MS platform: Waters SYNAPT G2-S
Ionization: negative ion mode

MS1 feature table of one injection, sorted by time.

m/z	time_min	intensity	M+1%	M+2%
212.002	10.77	1.8e2	-	-
812.707	10.77	1.7e2	-	-
323.190	10.85	7.6e2	-	-
706.797	10.85	3.7e2	-	-
318.950	10.85	3.0e2	-	-
840.751	10.85	2.9e2	-	-
228.944	10.85	2.0e2	-	-
807.732	10.85	1.6e2	-	-
826.802	10.85	1.6e2	-	-
778.735	10.91	3.9e2	-	-
578.870	10.91	3.0e2	-	-
176.895	10.91	1.9e2	-	-
814.695	10.91	1.9e2	-	-
154.996	10.91	1.8e2	-	-
302.970	10.96	3.6e2	-	-
794.707	10.96	3.3e2	-	-
757.820	10.96	3.2e2	-	-
815.777	10.96	2.2e2	-	-
762.758	11.04	4.7e2	-	-
690.827	11.04	3.4e2	-	-
364.860	11.04	3.0e2	-	-
705.805	11.04	2.8e2	-	-
476.840	11.04	2.6e2	-	-
586.808	11.04	2.5e2	-	-
606.870	11.04	2.2e2	-	-
605.876	11.04	2.2e2	-	-
646.764	11.04	2.2e2	-	-
341.205	11.04	2.1e2	-	-
201.951	11.04	1.4e2	-	-
334.920	11.10	4.4e2	-	-
654.789	11.10	3.3e2	-	-
129.020	11.10	3.0e2	-	-
179.054	11.10	2.5e2	-	-
698.775	11.10	2.1e2	-	-
664.826	11.10	1.6e2	-	-
814.771	11.18	4.6e2	-	-
722.772	11.18	3.8e2	-	-
376.971	11.18	3.5e2	-	-
469.899	11.18	3.2e2	-	-
628.784	11.18	2.9e2	-	-
